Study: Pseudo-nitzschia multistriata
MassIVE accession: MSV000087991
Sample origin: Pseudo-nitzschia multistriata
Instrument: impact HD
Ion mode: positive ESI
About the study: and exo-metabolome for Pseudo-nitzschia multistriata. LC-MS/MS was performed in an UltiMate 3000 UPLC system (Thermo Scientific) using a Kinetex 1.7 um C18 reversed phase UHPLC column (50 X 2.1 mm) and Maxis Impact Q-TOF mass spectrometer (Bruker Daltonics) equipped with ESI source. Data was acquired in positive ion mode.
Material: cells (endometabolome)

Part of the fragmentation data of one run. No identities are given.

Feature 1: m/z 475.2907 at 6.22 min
{"x": [109.0615, 115.0366, 137.0226, 149.0969, 251.0261, 252.0291, 307.0941, 308.0974, 363.1597, 364.1645, 419.2200, 420.2432, 473.3435, 475.2913], "RelativeIntensity": [7, 5, 5, 4, 100, 7, 81, 17, 76, 9, 10, 5, 28, 6]}

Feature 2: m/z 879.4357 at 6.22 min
{"x": [149.0616, 217.0785, 239.1118, 265.1302, 329.0123, 399.2446, 515.2378, 533.2444, 570.2722, 575.1807, 575.2604, 577.2043, 578.2042, 592.2647, 593.2766, 599.2493, 627.2357, 629.2327, 630.2400, 657.4520, 658.4485, 877.4205, 879.4363], "RelativeIntensity": [2, 6, 2, 2, 3, 2, 2, 2, 2, 2, 2, 17, 2, 3, 9, 2, 2, 9, 3, 14, 3, 7, 100]}

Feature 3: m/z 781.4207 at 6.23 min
{"x": [118.0835, 122.0586, 124.0500, 184.0447, 185.0479, 230.9718, 325.2185, 343.2068, 345.1906, 346.1971, 555.3992, 556.4044, 557.4059, 607.3871, 781.4268], "RelativeIntensity": [7, 38, 5, 100, 13, 11, 7, 4, 16, 4, 59, 23, 4, 5, 15]}

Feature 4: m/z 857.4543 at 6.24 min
{"x": [230.9701, 248.9820, 325.2003, 347.2041, 381.2310, 399.2405, 400.2470, 573.2306, 629.4205, 631.4346, 632.4390, 633.4381, 855.4448, 857.4528], "RelativeIntensity": [5, 4, 5, 8, 5, 15, 5, 5, 6, 100, 54, 10, 4, 11]}

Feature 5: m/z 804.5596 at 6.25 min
{"x": [184.0453, 185.0469, 555.2184, 581.4156, 582.4191, 804.5621], "RelativeIntensity": [100, 6, 4, 12, 6, 5]}

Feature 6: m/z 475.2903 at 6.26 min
{"x": [88.0683, 95.0414, 123.0058, 123.0437, 125.0258, 155.0370, 169.0576, 207.0757, 251.0268, 252.0317, 307.0923, 308.0980, 313.2651, 325.1064, 363.1609, 364.1642, 381.1731, 419.2301, 473.2545, 473.3379], "RelativeIntensity": [5, 6, 6, 9, 4, 4, 6, 5, 86, 6, 100, 27, 5, 5, 50, 15, 5, 6, 5, 11]}

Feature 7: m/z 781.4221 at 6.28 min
{"x": [122.0576, 184.0455, 230.9677, 285.2232, 325.2184, 345.1909, 479.1724, 495.2645, 549.4846, 551.2490, 551.3207, 555.3997, 556.4002, 557.4023, 781.4239], "RelativeIntensity": [24, 100, 12, 6, 10, 11, 4, 5, 6, 6, 4, 67, 32, 7, 16]}

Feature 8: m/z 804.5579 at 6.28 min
{"x": [184.0451, 185.0482, 581.4158], "RelativeIntensity": [100, 9, 17]}

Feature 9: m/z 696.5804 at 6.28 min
{"x": [95.0419, 109.0612, 111.0764, 123.0794, 144.0686, 195.0731, 236.1269, 249.2356, 267.2491, 268.2517, 285.2293, 311.2399, 313.2586, 368.3383, 396.3384, 440.3271, 456.3525, 458.3390, 459.3438, 460.3555, 461.3566, 472.3555, 474.3748, 475.3755, 521.4518, 522.4559, 670.5817, 696.5793], "RelativeIntensity": [4, 6, 4, 7, 3, 4, 16, 9, 21, 4, 4, 5, 4, 4, 11, 3, 4, 11, 7, 15, 7, 10, 21, 9, 13, 6, 5, 100]}

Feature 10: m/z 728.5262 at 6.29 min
{"x": [184.0452, 185.0501, 685.4344, 686.4405, 687.4481, 728.5165], "RelativeIntensity": [100, 5, 18, 10, 4, 5]}

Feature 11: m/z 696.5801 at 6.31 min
{"x": [97.0577, 109.0605, 111.0768, 123.0795, 137.0981, 151.1146, 179.1520, 193.1675, 236.1263, 249.2388, 267.2506, 311.2409, 368.3383, 396.3357, 397.3425, 440.3399, 456.3600, 458.3427, 459.3386, 460.3517, 461.3631, 472.3594, 473.3567, 474.3718, 475.3773, 521.4487, 670.5790, 696.5795], "RelativeIntensity": [4, 6, 5, 11, 5, 3, 3, 5, 17, 9, 17, 4, 4, 15, 4, 4, 7, 22, 8, 9, 4, 6, 5, 30, 9, 7, 8, 100]}

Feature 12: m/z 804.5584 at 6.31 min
{"x": [184.0449, 185.0486, 351.2373, 581.4163, 582.4213, 804.5612], "RelativeIntensity": [100, 6, 4, 25, 7, 8]}

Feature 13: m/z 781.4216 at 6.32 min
{"x": [118.0842, 122.0596, 184.0445, 185.0499, 186.0491, 230.9723, 325.2186, 326.2211, 345.1921, 479.1678, 549.4869, 551.2463, 555.3981, 556.4039, 597.4066, 607.3957, 778.5428, 779.5463, 781.4312], "RelativeIntensity": [5, 26, 100, 9, 6, 9, 7, 4, 10, 4, 7, 5, 71, 27, 4, 4, 5, 4, 17]}

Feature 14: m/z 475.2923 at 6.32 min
{"x": [88.0654, 123.0452, 173.0501, 193.0615, 211.0708, 251.0258, 252.0292, 269.0447, 307.0935, 308.0951, 363.1612, 364.1648, 473.3398], "RelativeIntensity": [5, 9, 7, 5, 5, 100, 12, 5, 62, 13, 40, 16, 13]}

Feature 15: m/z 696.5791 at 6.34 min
{"x": [95.0424, 109.0611, 123.0785, 137.0984, 236.1280, 249.2385, 267.2491, 268.2517, 311.2436, 368.3499, 394.3206, 396.3384, 397.3400, 412.3402, 414.3522, 440.3288, 456.3654, 458.3417, 459.3438, 460.3543, 472.3574, 474.3725, 475.3819, 521.4552, 670.5768, 671.5889, 694.5598, 696.5797], "RelativeIntensity": [6, 5, 5, 3, 16, 5, 22, 5, 6, 5, 5, 28, 7, 4, 3, 8, 7, 13, 6, 9, 7, 23, 14, 10, 11, 6, 6, 100]}

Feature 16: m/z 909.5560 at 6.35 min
{"x": [537.2267, 538.2255, 555.2383, 571.2294, 581.2150, 587.2639, 609.2404, 613.2397, 627.2508, 629.2236, 631.2540, 632.2585, 633.2567, 683.4719, 684.4678, 906.4457, 906.5674, 907.4567, 909.5570], "RelativeIntensity": [7, 5, 8, 8, 21, 8, 4, 7, 4, 5, 100, 55, 10, 13, 5, 8, 4, 5, 65]}

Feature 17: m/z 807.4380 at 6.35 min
{"x": [184.0453, 185.0473, 345.1859, 581.4166, 582.4211, 583.4229, 803.4084, 804.4088, 804.5640, 805.4008], "RelativeIntensity": [100, 5, 5, 41, 19, 4, 5, 8, 5, 5]}

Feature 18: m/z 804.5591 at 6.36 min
{"x": [184.0448, 185.0497, 345.1956, 581.4144, 582.4178, 804.5544], "RelativeIntensity": [100, 6, 4, 30, 6, 8]}

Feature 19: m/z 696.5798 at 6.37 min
{"x": [95.0451, 109.0619, 123.0789, 193.1713, 236.1276, 237.1297, 249.2393, 267.2473, 268.2543, 285.2212, 366.3228, 368.3435, 394.3210, 396.3391, 397.3412, 440.3253, 456.3616, 458.3431, 459.3445, 460.3547, 461.3657, 474.3727, 475.3773, 522.4645, 535.4735, 670.5742, 671.5801, 696.5797], "RelativeIntensity": [6, 6, 5, 3, 21, 3, 4, 13, 4, 3, 3, 8, 3, 25, 5, 6, 3, 22, 5, 8, 3, 35, 10, 4, 3, 6, 4, 100]}

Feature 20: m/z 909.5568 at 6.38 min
{"x": [533.2471, 537.2234, 555.2384, 572.2332, 581.2139, 582.2214, 587.2601, 597.2018, 613.2408, 629.2268, 630.2289, 631.2524, 632.2567, 683.4607, 684.4756, 906.4578, 909.5601], "RelativeIntensity": [4, 4, 7, 4, 21, 11, 10, 6, 7, 25, 13, 100, 41, 8, 5, 5, 61]}

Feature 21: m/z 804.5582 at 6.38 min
{"x": [184.0449, 185.0497, 581.4173, 582.4193, 804.5606], "RelativeIntensity": [100, 9, 24, 6, 5]}

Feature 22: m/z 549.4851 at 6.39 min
{"x": [95.0415, 97.0599, 102.0870, 107.0475, 109.0593, 121.0263, 121.0618, 122.0338, 122.0650, 123.0079, 124.0533, 126.0294, 135.0797, 155.0337, 166.0679, 173.1065, 179.0384, 183.0882, 197.0542, 209.0512, 209.1076, 219.1183, 251.1038, 293.1180, 323.1366, 491.2162, 547.3232, 549.4853], "RelativeIntensity": [26, 27, 35, 39, 20, 23, 41, 24, 20, 20, 21, 19, 50, 22, 22, 24, 26, 23, 27, 20, 31, 24, 21, 40, 31, 22, 36, 100]}

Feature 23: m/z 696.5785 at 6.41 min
{"x": [123.0800, 144.0681, 197.0511, 236.1271, 249.2353, 267.2493, 366.3207, 368.3421, 386.3536, 394.3238, 396.3386, 397.3434, 412.3316, 414.3534, 440.3304, 456.3616, 458.3373, 459.3456, 460.3579, 472.3565, 474.3731, 475.3770, 521.4549, 522.4547, 670.5757, 671.5794, 694.5652, 696.5798], "RelativeIntensity": [5, 4, 3, 15, 4, 7, 3, 5, 3, 4, 33, 5, 4, 5, 4, 6, 11, 6, 7, 5, 29, 5, 4, 5, 16, 5, 3, 100]}

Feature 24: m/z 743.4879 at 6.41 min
{"x": [176.9637, 194.9763, 311.2446, 431.2118, 549.4866, 550.4897, 741.4705, 743.4855], "RelativeIntensity": [4, 100, 5, 8, 13, 6, 7, 10]}

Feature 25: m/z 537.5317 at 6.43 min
{"x": [281.2779, 282.2617, 283.2644, 299.2890, 363.1594], "RelativeIntensity": [13, 100, 20, 17, 5]}

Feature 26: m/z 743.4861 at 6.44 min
{"x": [80.0026, 194.9756, 195.9814, 311.2431, 431.2083, 549.4877, 550.4875, 571.4727, 741.4752, 743.4854], "RelativeIntensity": [6, 100, 6, 4, 6, 15, 8, 4, 6, 13]}

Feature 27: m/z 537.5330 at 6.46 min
{"x": [281.2770, 282.2619, 283.2640, 299.2889, 363.1600], "RelativeIntensity": [14, 100, 20, 18, 8]}

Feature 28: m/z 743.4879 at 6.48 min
{"x": [80.0031, 176.9655, 194.9760, 311.2424, 431.2090, 495.2622, 549.4861, 550.4870, 571.4652, 607.3897, 741.4766, 741.5849, 743.4858], "RelativeIntensity": [5, 5, 100, 5, 5, 6, 14, 4, 6, 4, 6, 4, 14]}

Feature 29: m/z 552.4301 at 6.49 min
{"x": [105.0287, 107.0454, 109.0604, 119.0475, 121.0639, 123.0781, 131.0501, 133.0653, 142.9037, 143.0512, 145.0682, 147.0833, 157.0691, 159.0851, 161.1009, 163.1174, 171.0864, 173.1014, 177.1340, 183.0889, 185.1042, 187.1202, 189.1362, 197.1055, 199.1217, 211.1208, 223.1242, 550.6276], "RelativeIntensity": [14, 18, 21, 26, 35, 15, 14, 21, 100, 14, 32, 22, 29, 22, 16, 25, 16, 21, 16, 14, 20, 17, 14, 15, 14, 14, 21, 18]}

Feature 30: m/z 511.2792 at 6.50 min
{"x": [124.0498, 125.0592, 142.9043, 144.9019, 160.9184, 194.9698, 223.0678, 225.0556, 251.1015, 267.0991, 508.3250, 509.2525, 509.2975], "RelativeIntensity": [16, 4, 100, 5, 10, 4, 5, 4, 6, 5, 5, 12, 4]}

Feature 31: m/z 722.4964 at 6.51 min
{"x": [95.0443, 237.2018, 239.2168, 311.2429, 313.2551, 439.1971, 440.2015, 495.2612, 496.2647, 497.2676, 547.4683, 548.4730, 549.4843, 550.4894, 551.3271, 552.3316, 553.3351, 607.3901, 608.3960, 609.3958, 663.4550, 664.4597, 665.4658, 685.4396, 686.4446], "RelativeIntensity": [4, 4, 5, 9, 4, 16, 4, 90, 25, 5, 7, 5, 32, 13, 100, 41, 6, 83, 40, 9, 48, 19, 5, 24, 8]}

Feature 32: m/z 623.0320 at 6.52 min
{"x": [289.9251, 331.9401, 333.9353, 351.9456, 353.9405, 373.9537, 393.9606, 395.9572, 413.9668, 415.9632, 455.9793, 457.9775, 475.9870, 477.9837, 478.9872, 540.0035, 541.0034, 558.0143, 623.0311], "RelativeIntensity": [6, 11, 4, 8, 4, 4, 20, 5, 14, 12, 17, 7, 23, 36, 4, 90, 11, 33, 100]}

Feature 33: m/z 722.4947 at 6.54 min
{"x": [311.2421, 439.1972, 440.1991, 495.2621, 496.2640, 547.4671, 549.4866, 550.4936, 551.3258, 552.3281, 553.3323, 607.3899, 608.3941, 609.3933, 663.4554, 664.4567, 665.4587, 685.4390], "RelativeIntensity": [8, 13, 5, 72, 31, 6, 28, 7, 100, 37, 10, 75, 37, 7, 46, 22, 4, 16]}

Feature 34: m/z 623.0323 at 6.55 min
{"x": [269.9161, 289.9263, 291.9214, 329.9431, 331.9396, 351.9469, 353.9451, 373.9550, 393.9599, 413.9670, 415.9632, 455.9814, 457.9759, 475.9872, 477.9831, 478.9855, 540.0023, 541.0056, 558.0151, 623.0305], "RelativeIntensity": [4, 5, 4, 4, 10, 7, 6, 4, 17, 12, 10, 18, 5, 21, 35, 5, 87, 11, 36, 100]}

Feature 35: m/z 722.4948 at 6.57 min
{"x": [311.2414, 439.1957, 440.1980, 495.2622, 496.2650, 497.2693, 549.4845, 550.4880, 551.3258, 552.3292, 553.3331, 607.3911, 608.3939, 609.3954, 663.4557, 664.4608, 665.4578, 685.4378], "RelativeIntensity": [5, 14, 4, 78, 28, 5, 16, 6, 100, 33, 7, 81, 32, 7, 46, 20, 5, 18]}

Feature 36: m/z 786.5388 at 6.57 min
{"x": [122.0583, 123.0614, 124.0496, 125.0518, 194.9762, 325.2189, 347.2094, 439.1981, 442.3665, 495.2617, 496.2632, 551.3257, 552.3314, 553.3370, 557.4132, 558.4185, 595.4680, 607.3899, 608.3964, 609.4011, 663.4573, 664.4585, 665.4658], "RelativeIntensity": [78, 10, 100, 11, 30, 7, 8, 5, 4, 42, 13, 45, 16, 5, 32, 9, 4, 44, 19, 5, 26, 14, 5]}

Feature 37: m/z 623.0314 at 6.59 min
{"x": [289.9272, 329.9444, 331.9402, 351.9466, 353.9433, 393.9593, 413.9674, 415.9633, 455.9800, 457.9774, 475.9875, 477.9839, 478.9826, 540.0031, 541.0046, 558.0139, 559.0121, 623.0319], "RelativeIntensity": [5, 4, 8, 7, 5, 19, 10, 12, 13, 6, 18, 31, 4, 89, 10, 27, 4, 100]}

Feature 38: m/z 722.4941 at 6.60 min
{"x": [439.1956, 440.1992, 495.2616, 496.2650, 497.2681, 549.4844, 551.3259, 552.3292, 553.3329, 607.3906, 608.3940, 609.3967, 663.4554, 664.4580, 665.4598, 685.4361], "RelativeIntensity": [14, 4, 78, 25, 5, 7, 100, 38, 8, 80, 33, 7, 48, 21, 5, 12]}

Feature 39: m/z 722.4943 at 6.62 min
{"x": [439.1951, 495.2609, 496.2645, 497.2675, 551.3259, 552.3292, 553.3333, 607.3905, 608.3937, 609.3969, 663.4554, 664.4588, 665.4625, 685.4374], "RelativeIntensity": [17, 87, 26, 5, 100, 34, 7, 87, 36, 7, 53, 25, 5, 13]}

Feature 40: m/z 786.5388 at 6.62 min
{"x": [122.0587, 123.0614, 124.0495, 125.0526, 439.1960, 495.2607, 496.2637, 551.3255, 552.3298, 607.3912, 608.3936, 609.3958, 663.4552, 664.4579], "RelativeIntensity": [43, 6, 100, 7, 6, 32, 11, 46, 18, 44, 18, 5, 30, 14]}

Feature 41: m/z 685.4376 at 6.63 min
{"x": [460.3557, 685.4371], "RelativeIntensity": [1, 100]}

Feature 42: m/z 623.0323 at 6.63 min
{"x": [287.9290, 289.9253, 290.9100, 291.9209, 329.9401, 331.9396, 351.9462, 353.9423, 393.9616, 413.9707, 415.9614, 455.9799, 457.9786, 475.9879, 477.9834, 540.0036, 541.0024, 558.0152, 623.0322], "RelativeIntensity": [4, 8, 5, 4, 5, 11, 7, 6, 23, 13, 11, 21, 6, 25, 42, 100, 13, 40, 99]}

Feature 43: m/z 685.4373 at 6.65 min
{"x": [460.3592, 685.4373], "RelativeIntensity": [1, 100]}

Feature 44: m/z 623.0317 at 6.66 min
{"x": [269.9174, 287.9293, 289.9259, 331.9418, 351.9460, 353.9425, 393.9611, 395.9574, 413.9678, 415.9629, 455.9803, 457.9743, 475.9889, 477.9844, 478.9843, 540.0023, 541.0057, 558.0134, 623.0322], "RelativeIntensity": [4, 4, 6, 6, 8, 5, 15, 4, 12, 10, 17, 4, 18, 33, 4, 84, 9, 31, 100]}

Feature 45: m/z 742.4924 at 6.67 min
{"x": [80.0033, 194.9766, 439.1947, 495.2610, 496.2650, 549.4846, 551.3262, 552.3303, 553.3308, 607.3905, 608.3939, 609.3972, 663.4545, 664.4575, 665.4553], "RelativeIntensity": [41, 49, 15, 78, 30, 10, 100, 33, 4, 74, 31, 7, 43, 21, 6]}

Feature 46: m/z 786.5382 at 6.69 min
{"x": [122.0585, 123.0604, 124.0495, 125.0517, 194.9765, 439.1962, 495.2603, 496.2642, 551.3254, 552.3296, 557.4131, 558.4156, 607.3904, 608.3933, 663.4556, 664.4586], "RelativeIntensity": [70, 6, 100, 7, 10, 6, 37, 12, 42, 18, 8, 4, 39, 15, 25, 10]}

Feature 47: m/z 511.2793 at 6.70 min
{"x": [97.0203, 101.0157, 109.0260, 122.0641, 123.0424, 124.0492, 142.9040, 144.8992, 160.9187, 235.1144, 347.1724, 508.3280, 509.2496], "RelativeIntensity": [6, 4, 4, 4, 8, 6, 100, 6, 11, 4, 4, 5, 17]}

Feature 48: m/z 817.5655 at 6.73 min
{"x": [153.1062, 154.1095, 194.9777, 285.2189, 305.1094, 372.9806, 451.2048, 465.2176, 466.2278, 467.2404, 475.2358, 478.2686, 493.2577, 494.2535, 495.2665, 519.2354, 537.2473, 538.2532, 539.2598, 540.2588, 551.3294, 591.4948, 592.4983, 815.4904, 817.5652], "RelativeIntensity": [4, 4, 4, 5, 5, 3, 6, 14, 7, 6, 3, 6, 4, 3, 4, 3, 27, 65, 61, 18, 3, 4, 3, 3, 100]}

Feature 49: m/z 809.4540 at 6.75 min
{"x": [184.0442, 185.0482, 230.9705, 347.2041, 351.2370, 353.2528, 571.2167, 579.2787, 583.4304, 584.4357, 585.4395, 806.4388, 807.4286, 809.4511], "RelativeIntensity": [12, 7, 5, 6, 4, 6, 5, 8, 100, 44, 5, 4, 5, 26]}

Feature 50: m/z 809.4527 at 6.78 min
{"x": [184.0462, 230.9701, 345.1887, 347.2075, 351.2401, 353.2540, 583.4331, 584.4339, 585.4333, 806.4225, 807.4224, 809.4530], "RelativeIntensity": [9, 5, 5, 4, 5, 7, 100, 39, 8, 6, 6, 22]}

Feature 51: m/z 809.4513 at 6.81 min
{"x": [184.0432, 185.0486, 345.1911, 579.2811, 583.4315, 584.4346, 585.4409, 806.4224, 807.4312, 809.4464], "RelativeIntensity": [13, 5, 5, 7, 100, 39, 8, 7, 5, 22]}
